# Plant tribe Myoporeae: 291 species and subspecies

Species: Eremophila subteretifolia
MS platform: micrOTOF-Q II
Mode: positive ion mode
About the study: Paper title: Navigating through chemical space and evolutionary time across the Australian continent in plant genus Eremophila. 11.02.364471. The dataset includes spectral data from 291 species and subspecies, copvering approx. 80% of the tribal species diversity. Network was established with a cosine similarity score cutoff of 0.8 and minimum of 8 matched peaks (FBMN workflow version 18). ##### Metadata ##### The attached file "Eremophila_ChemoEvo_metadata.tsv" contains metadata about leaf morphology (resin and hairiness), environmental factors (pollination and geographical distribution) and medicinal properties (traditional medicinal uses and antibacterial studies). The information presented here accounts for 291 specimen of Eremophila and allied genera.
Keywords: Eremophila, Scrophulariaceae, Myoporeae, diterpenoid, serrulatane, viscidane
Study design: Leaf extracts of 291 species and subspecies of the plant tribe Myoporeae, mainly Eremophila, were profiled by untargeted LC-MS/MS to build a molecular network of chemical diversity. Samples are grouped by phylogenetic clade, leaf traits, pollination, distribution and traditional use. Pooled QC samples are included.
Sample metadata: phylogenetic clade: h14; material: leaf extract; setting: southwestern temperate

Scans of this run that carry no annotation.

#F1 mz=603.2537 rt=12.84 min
> 60 %	603.2549
25–60 %	461.1296
5–25 %	585.2424, 462.1315, 585.3051, 586.2533, 475.1390, 491.1404
≤ 5 %	586.3245, 463.1608, 475.2123, 145.0952, 529.2029

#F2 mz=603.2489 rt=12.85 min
> 60 %	461.1250
25–60 %	585.2457, 462.1238
5–25 %	475.1441, 586.2547, 491.1369, 529.2075, 491.2007, 127.1235, 587.2422, 362.9862, 571.7585, 585.3790

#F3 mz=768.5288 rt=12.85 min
> 60 %	376.2607
25–60 %	393.2893, 394.2886, 377.2632
5–25 %	287.1253, 345.1737, 327.1587, 378.2526, 207.0606
≤ 5 %	329.1812, 305.1316, 269.1163, 269.1657, 328.1585, 85.0620, 273.1355, 376.4440, 423.2261, 751.5032, 322.1567, 694.2800, 405.2062, 387.1919, 139.1273, 346.1512, 395.2758

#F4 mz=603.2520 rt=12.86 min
> 60 %	603.2575
25–60 %	461.1228
5–25 %	585.2526, 462.1319, 462.1876, 586.2421, 475.1402, 491.1419, 462.2503
≤ 5 %	462.2962, 476.1490, 301.0719, 463.0938, 297.2744, 501.1463, 585.5264, 587.2710

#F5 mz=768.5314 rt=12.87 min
> 60 %	376.2603, 393.2857
5–25 %	377.2603, 394.2830
≤ 5 %	345.1656, 327.1595, 376.4290, 287.1296, 393.3976, 207.0692, 243.1658, 385.2154, 395.2876, 341.1776, 269.1252, 327.2335, 241.0885, 405.1678, 424.8208

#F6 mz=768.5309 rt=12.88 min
> 60 %	376.2625, 393.2862
5–25 %	394.2854, 377.2634
≤ 5 %	395.2799, 327.1920, 287.1350, 589.0208, 329.1694, 269.1145, 345.1764, 279.1078, 691.3097, 310.1404, 383.1691, 281.1918

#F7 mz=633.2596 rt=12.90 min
> 60 %	491.1318
25–60 %	615.2645
5–25 %	492.1377, 616.2791, 331.0848, 521.1625, 506.1654, 505.1691, 617.3326, 560.2072
≤ 5 %	489.1654, 518.4155

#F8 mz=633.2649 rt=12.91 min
> 60 %	633.2660, 491.1353
25–60 %	492.1361, 615.2609
5–25 %	331.0851, 616.2710, 493.1428, 491.2970, 521.1487, 332.0824, 312.0118, 435.2681
≤ 5 %	522.1393, 617.3567, 489.1251, 449.0782

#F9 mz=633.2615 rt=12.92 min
> 60 %	491.1311, 633.2680
5–25 %	615.2620, 492.1370, 331.0774, 616.2715, 616.3600
≤ 5 %	489.1103, 505.1555, 617.2903, 483.3275, 521.1629, 589.2870, 493.1596, 506.1513, 500.0725, 123.1173, 161.0668

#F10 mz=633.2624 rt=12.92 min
> 60 %	633.2687, 491.1335
5–25 %	492.1394, 615.2682, 331.0797, 616.2784, 505.1350
≤ 5 %	521.1500, 493.1355, 506.1413, 332.0944, 451.1270, 462.1793, 503.1603, 589.2444, 500.1342, 521.4519, 547.1917

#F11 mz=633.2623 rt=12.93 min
> 60 %	633.2679
25–60 %	491.1371
5–25 %	615.2615, 492.1385, 331.0872, 616.2710, 521.1543
≤ 5 %	616.3394, 617.2772, 489.1170, 547.2205, 493.1605, 161.0618, 505.1553, 522.1485, 332.0884, 549.3015, 491.4494, 335.2679, 518.2319, 503.1346, 181.0816, 521.2170, 489.2565, 406.2226

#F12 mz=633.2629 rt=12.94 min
> 60 %	633.2684
25–60 %	491.1346
5–25 %	492.1341, 615.2565, 616.2576, 505.1541, 331.0872, 492.1979
≤ 5 %	493.1442, 521.1416, 506.1468, 617.2568, 332.1400, 492.2625, 522.1464, 533.1729, 493.2183, 503.1365, 494.1352, 517.1858, 531.1474, 560.2700, 616.3726

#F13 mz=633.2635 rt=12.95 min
> 60 %	633.2691
25–60 %	491.1346
5–25 %	615.2611, 492.1369, 616.2685
≤ 5 %	331.0787, 521.1450, 505.1406, 493.1394, 503.1406, 617.3013, 506.1722, 408.2826, 331.1672, 285.1804, 522.1549, 504.1621, 490.1772, 533.1707, 547.2029

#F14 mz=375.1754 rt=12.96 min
> 60 %	293.1852, 302.1860, 292.2100
25–60 %	209.1276, 303.1900, 275.1767
5–25 %	129.0830, 358.2686, 193.1181, 341.1205, 294.1782

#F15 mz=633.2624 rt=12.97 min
> 60 %	633.2705
25–60 %	491.1324
5–25 %	615.2614, 492.1397, 616.2692
≤ 5 %	505.1464, 521.1432, 331.0815, 493.1367, 522.1463, 559.1975, 493.2206, 489.1087, 506.1655, 504.1461, 547.1956, 617.2523, 533.1926, 531.1550, 480.8200, 163.0768, 418.1205, 69.0729, 523.1519, 475.0971, 479.2750, 503.1222, 357.1681

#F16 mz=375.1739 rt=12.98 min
> 60 %	293.1876, 302.1867
25–60 %	292.2030, 297.1399, 209.2046, 270.0648, 348.2574
5–25 %	255.1034

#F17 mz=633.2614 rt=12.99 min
> 60 %	633.2688
25–60 %	491.1336
5–25 %	615.2562, 616.2620, 492.1369
≤ 5 %	505.1508, 521.1408, 493.1396, 547.1959, 617.2620, 522.1456, 559.1857, 331.0890, 533.1797, 533.2476, 506.1386, 279.1672, 531.1625, 545.2304, 408.8490, 489.1088, 631.2568, 394.3203, 542.0462, 545.1716, 534.1705, 504.1492, 213.0946

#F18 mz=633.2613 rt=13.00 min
> 60 %	633.2684
25–60 %	491.1323
5–25 %	615.2615, 492.1371, 616.2635
≤ 5 %	505.1430, 521.1449, 493.1345, 547.1902, 617.2476, 506.1468, 522.1620, 503.1300, 559.1999, 531.1696, 533.1695, 331.0949, 545.1771, 517.1569, 109.0990, 484.8436

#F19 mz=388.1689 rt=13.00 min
> 60 %	135.0443, 151.0741
25–60 %	173.0587, 189.0915
5–25 %	187.0735, 335.1302, 185.0625, 174.0652, 201.0916, 231.0984, 203.0758, 282.0849, 177.0878, 131.0475, 323.1323, 161.0582, 143.0495, 136.0460, 175.0815, 152.0827, 283.0984, 165.0533, 190.0959, 353.1417, 167.0712, 157.0643, 304.1057, 215.0680

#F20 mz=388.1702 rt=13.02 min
> 60 %	135.0433, 173.0593
25–60 %	151.0760, 189.0910
5–25 %	323.1271, 203.0722, 185.0606, 203.1080, 177.0920, 174.0652, 201.0912, 187.0753, 233.0831, 136.0469, 283.0971, 167.0665, 282.0899, 161.0573, 145.0633, 231.1052, 353.1345, 175.0748, 335.1248, 215.0734, 157.0665, 131.0496, 190.0911, 152.0774

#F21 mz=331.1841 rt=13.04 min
> 60 %	189.0569, 207.0652, 313.1799
25–60 %	203.0699, 229.0865, 221.0830, 243.1003, 69.0702, 217.0851, 201.0579, 247.0956
5–25 %	257.1177, 314.1928, 190.0562, 215.0721, 83.0842, 109.0988, 231.1386, 245.1194, 233.0802, 231.1057, 202.0568, 271.1496, 219.0706, 216.0750, 204.0722, 97.1026, 208.0685

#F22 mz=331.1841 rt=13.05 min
> 60 %	189.0554, 207.0672, 313.1812
25–60 %	229.0850, 203.0705, 69.0690, 201.0537, 215.0686, 221.0813
5–25 %	247.0959, 257.1180, 314.1832, 231.1344, 243.1019, 217.0823, 231.1013, 235.0982, 83.0846, 245.1158, 219.0627, 271.1332, 204.0764, 230.0902, 109.1008, 208.0708, 163.0445, 233.0766, 190.0620

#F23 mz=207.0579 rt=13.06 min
> 60 %	189.0556, 161.0609, 105.0703
25–60 %	133.0654
5–25 %	115.0545, 93.0698, 190.0577, 143.0514, 79.0538, 103.0532, 162.0612, 77.0405, 121.0669, 134.0689, 190.0985, 107.0571
≤ 5 %	174.0274, 106.0737, 119.0475, 133.1384, 93.1108, 91.0541, 118.0437, 81.0661

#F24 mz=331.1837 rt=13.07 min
> 60 %	189.0545
25–60 %	203.0703, 207.0654, 313.1789, 229.0867, 221.0819, 69.0699
5–25 %	201.0555, 257.1188, 247.0956, 215.0697, 217.0880, 314.1838, 243.1044, 231.1363, 190.0583, 231.1002, 245.1167, 230.0863, 233.0811, 219.0677, 187.0424, 235.0971, 271.1291, 109.1016, 111.1174, 208.0669, 83.0849

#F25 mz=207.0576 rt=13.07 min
> 60 %	189.0549, 161.0603
25–60 %	105.0698, 133.0652
5–25 %	115.0537, 93.0711, 143.0508, 79.0539, 190.0571, 162.0627, 103.0517, 77.0396, 134.0675, 116.0582, 91.0541, 106.0739
≤ 5 %	121.0627, 174.0327, 171.0456, 118.0419, 95.0472, 117.0679, 105.0321, 83.0106, 144.0526, 94.0725, 107.0501, 119.0484

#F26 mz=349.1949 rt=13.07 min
> 60 %	207.0657, 189.0548
5–25 %	313.1812, 219.0668, 201.0543, 203.0691, 229.0865, 257.1169, 208.0685, 221.0804, 331.1909, 69.0699, 231.1042, 190.0610, 231.1387, 215.0704, 247.0954, 243.1037, 314.1891, 237.0757, 233.0820
≤ 5 %	271.1332, 249.1143, 205.0504, 311.1647, 220.0676, 111.1158, 71.0867

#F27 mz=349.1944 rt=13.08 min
> 60 %	189.0546, 207.0650
5–25 %	201.0545, 313.1800, 219.0667, 203.0707, 257.1161, 229.0870, 231.1009, 69.0700, 208.0683, 221.0820, 190.0574, 231.1327, 247.0976, 331.1933, 243.0993, 215.0690, 271.1367, 187.0401
≤ 5 %	249.1113, 71.0842, 235.0947, 314.1847, 237.0741, 217.0850, 311.1648, 233.0798

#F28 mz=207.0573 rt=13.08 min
> 60 %	189.0555, 161.0599
25–60 %	105.0706, 133.0653
5–25 %	115.0552, 79.0537, 143.0504, 93.0693, 190.0579, 91.0567, 162.0626
≤ 5 %	77.0380, 103.0542, 106.0719, 121.0617, 189.1149, 118.0404, 119.0486, 117.0724, 174.0326, 116.0577, 144.0524, 146.0329, 134.0684, 191.0628, 171.0493, 161.1331, 92.0631

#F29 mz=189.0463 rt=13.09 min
> 60 %	105.0700
25–60 %	115.0548, 79.0547, 103.0548
5–25 %	77.0390, 133.0645, 161.0587, 91.0543, 116.0579, 106.0746, 129.0649, 143.0475, 93.0706, 118.0378, 146.0367, 159.0436, 158.0744, 107.0495, 78.0445, 174.0718
≤ 5 %	131.0483, 105.0374, 134.0678, 132.1037, 75.0204, 104.0593, 80.0604, 173.0591

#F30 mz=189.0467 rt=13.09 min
> 60 %	105.0705
25–60 %	79.0534, 115.0546, 133.0634, 77.0393, 103.0559
5–25 %	91.0543, 106.0743, 93.0693, 134.0680, 161.0560, 143.0468, 118.0415, 174.0662
≤ 5 %	131.0489, 95.0452, 174.0327, 78.0439, 105.0393, 121.0262, 102.0482, 158.0679, 158.1182, 107.0451, 83.0130, 104.0596, 116.0577, 114.9959

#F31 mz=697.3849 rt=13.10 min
> 60 %	207.0655, 331.1899
5–25 %	349.2014, 332.1951, 221.0816, 249.1114, 208.0689, 247.0959, 219.0660, 313.1780, 350.2036
≤ 5 %	275.1310, 235.0959, 329.1771, 237.0773, 333.1918, 189.0528, 111.1186, 330.1805, 209.0716, 109.1022, 289.1452, 261.1176, 222.0874, 314.1878, 233.0820, 248.1066, 203.0675

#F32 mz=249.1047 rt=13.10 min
> 60 %	231.1017
5–25 %	189.0556, 203.1062, 232.1058, 175.0402, 189.0862, 105.0704, 230.0872, 201.0916, 142.0751, 91.0547, 159.0420, 133.1062
≤ 5 %	175.1150, 203.0678, 229.0860, 145.1038, 146.0652, 106.0728, 174.0644, 183.0830, 216.0836, 160.1112, 188.0836, 133.0643, 163.1116, 160.0860, 149.0585

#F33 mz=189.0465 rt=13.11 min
> 60 %	105.0700, 79.0541
25–60 %	115.0534, 133.0641, 103.0538
5–25 %	77.0381, 161.0607, 91.0534, 93.0699, 143.0529, 121.0647, 146.0346, 107.0459, 118.0437
≤ 5 %	106.0728, 116.0586, 119.0425, 132.0541, 78.0428, 131.0499, 158.0693, 80.0564, 104.0601, 89.0414, 144.0597, 159.0492, 95.0487, 135.0447

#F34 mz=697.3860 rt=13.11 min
> 60 %	207.0652, 331.1909
25–60 %	349.2002
5–25 %	332.1936, 208.0693, 221.0810, 249.1135, 219.0671, 237.0728, 329.1721, 313.1842, 235.0955, 275.1261
≤ 5 %	247.1004, 350.2064, 189.0555, 289.1438, 333.1961, 109.1010, 111.1167, 261.1091, 222.0840, 233.0946, 250.1180, 330.1760, 69.0668, 273.1136, 181.0472

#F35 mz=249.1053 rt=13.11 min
> 60 %	231.1026
5–25 %	232.1041, 189.0555, 174.0704, 203.1099, 175.0389, 229.0877, 189.0906, 175.1152, 193.0481, 119.0799, 188.0781, 115.0519, 190.0921, 201.0914, 157.1009, 175.0728
≤ 5 %	105.0760, 121.0626, 122.0646, 173.0245, 145.0685, 160.0877, 149.0247, 91.0611, 173.0825, 185.0538, 216.0800

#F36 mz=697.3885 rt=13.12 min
> 60 %	207.0652, 331.1900
5–25 %	349.2017, 332.1956, 221.0816, 208.0693, 249.1111, 313.1802, 219.0650, 275.1292, 247.0963, 237.0762
≤ 5 %	350.2020, 111.1152, 329.1770, 235.1014, 189.0584, 289.1471, 261.1126, 314.1852, 233.0798, 109.1000, 330.1784, 222.0824, 333.2067, 209.0717, 311.1615, 250.1198

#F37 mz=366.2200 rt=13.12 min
> 60 %	207.0665, 189.0541, 205.0500
25–60 %	223.0621, 221.0802, 203.0691, 313.1751, 329.1736, 235.0587
5–25 %	347.1779, 69.0695, 201.0561, 247.0971, 219.0660, 235.0901, 231.1018, 257.1159, 208.0680, 111.1175, 229.0865, 190.0616, 248.1011, 217.0523, 249.1143, 331.1856, 217.0880, 243.1019, 253.0696

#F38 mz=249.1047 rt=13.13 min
> 60 %	231.1004
5–25 %	232.1053, 203.1067, 189.0574, 229.0852, 202.0617, 188.0794, 201.0935, 173.0965, 145.0632, 174.0663, 119.0896, 175.0405, 207.0627, 173.0483, 149.0236
≤ 5 %	130.0762, 176.1181, 105.0687, 146.0732, 103.0534, 147.1177, 161.0927, 163.1118, 230.0984

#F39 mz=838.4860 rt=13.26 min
> 60 %	393.2246, 411.2397, 375.2187
25–60 %	428.2627, 394.2254
5–25 %	333.2078, 376.2148, 412.2459, 297.1730, 309.1698, 429.2814, 315.1963, 113.0975, 357.1996, 357.2856, 309.2104, 395.2243, 316.2559, 298.1656, 323.1923, 245.1512, 376.3018, 141.0631
≤ 5 %	177.1599, 217.1386, 281.1756, 203.1468, 203.2019

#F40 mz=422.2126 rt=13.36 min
> 60 %	327.1588
25–60 %	207.0656, 309.1459, 345.1704
5–25 %	283.1752, 328.1682, 309.1886, 125.0965, 249.1135, 233.0790, 223.0603, 269.1217, 227.1013, 284.1732, 310.1505, 234.0917, 265.1561, 127.1119, 231.1022, 237.1638, 343.1415, 187.0422, 189.0586, 69.0301, 281.1673, 243.1009, 187.0775, 235.1047

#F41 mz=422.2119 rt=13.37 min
> 60 %	327.1576
25–60 %	345.1713, 328.1658, 309.1482, 207.0671
5–25 %	125.0954, 283.1694, 189.0529, 249.1043, 127.1106, 310.1507, 233.0836, 261.1149, 234.0727, 243.1030, 205.0531, 287.1317, 329.1987, 250.1021, 346.1766, 215.0690, 219.0601, 235.1019
≤ 5 %	284.1730, 221.0866, 187.0354, 208.0621, 285.1170

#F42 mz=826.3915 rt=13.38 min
> 60 %	345.1699
5–25 %	346.1743, 327.1571, 405.1911, 422.2206
≤ 5 %	347.1716, 423.2257, 406.1951, 125.0991, 233.0853, 328.1621, 287.1192, 345.3192, 405.2897

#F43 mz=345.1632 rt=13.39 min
> 60 %	189.0547, 327.1578, 243.1007
25–60 %	207.0640, 309.1491, 69.0324, 283.1714, 125.0948
5–25 %	187.0395, 215.0685, 227.1021, 231.1012, 281.1590, 217.0855, 97.0646, 328.1616, 265.1603, 227.0717, 229.0870, 233.0780, 241.1219, 228.1143, 190.0618, 201.0552, 213.0933, 284.1707, 267.0985, 107.0838

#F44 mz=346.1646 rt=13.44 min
> 60 %	189.0540, 327.1595, 243.1004
25–60 %	207.0669, 309.1448, 69.0334, 125.0954, 187.0378, 283.1740
5–25 %	281.1542, 253.0872, 97.0665, 231.1083, 310.1634, 263.1454, 249.1083, 177.0604, 328.1648, 233.0816, 265.1584, 215.0709, 107.0873, 244.1091, 201.0588, 249.1530, 217.1054, 109.0981, 215.0968

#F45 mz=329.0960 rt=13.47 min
> 60 %	329.1000
25–60 %	296.0684, 314.0800
5–25 %	268.0719, 297.0786, 189.0509, 207.0657, 255.1030, 177.0531, 315.0885, 269.0664, 107.0909
≤ 5 %	229.0874, 297.1360, 311.1629, 299.0560, 203.0686, 241.0841, 248.1114, 303.2061, 199.1011, 205.0762, 197.1262, 275.2021, 221.0757, 257.2112, 135.0507, 243.1051

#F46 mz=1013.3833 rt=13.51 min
> 60 %	359.1111, 325.0932
5–25 %	163.0392, 360.1131, 465.2267, 483.2310, 341.1029, 326.0951, 525.2421, 693.5039, 484.2770, 425.1138, 329.1049, 61.0051, 359.2217
≤ 5 %	465.3109

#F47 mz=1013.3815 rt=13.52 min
> 60 %	359.1133
25–60 %	325.0923, 360.1157
5–25 %	163.0402, 326.1018, 465.2316, 309.0947, 505.1645, 483.2397, 683.1626
≤ 5 %	660.4987, 341.1071, 471.1777, 611.3057, 199.7626, 667.2025, 466.2528, 543.3264

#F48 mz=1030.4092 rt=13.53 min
> 60 %	359.1121, 325.0906
5–25 %	360.1201, 163.0396, 325.1342, 471.1512, 483.2273, 326.0928, 484.2591, 361.1228, 683.1929, 163.0706, 309.0954, 506.1862
≤ 5 %	543.2681, 505.1775, 465.2180

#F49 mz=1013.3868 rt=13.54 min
> 60 %	359.1109, 325.0943
25–60 %	163.0422
5–25 %	360.1133, 341.1022, 329.1039, 471.1493, 713.1358, 525.2482, 505.1803, 147.0660, 465.2187, 309.1819, 361.1023, 326.0796, 309.0992, 483.2333, 164.0394, 330.1144, 526.2610
≤ 5 %	353.0802, 181.0532, 543.2867, 849.4963

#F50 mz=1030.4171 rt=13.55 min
> 60 %	359.1131
25–60 %	325.0949
5–25 %	163.0355, 360.1277, 483.2403, 471.1319, 326.0895, 361.1194, 543.2559, 505.1689
≤ 5 %	309.1078, 519.2020, 465.2248, 473.1133, 695.3101, 147.0681

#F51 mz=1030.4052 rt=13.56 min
> 60 %	359.1123
25–60 %	325.0954
5–25 %	360.1068, 958.6031, 341.0998, 471.1469, 505.1718, 326.1053, 465.2432, 163.0487, 484.2648, 483.2356, 359.2659, 472.1351, 309.0877, 526.3204
≤ 5 %	361.1180
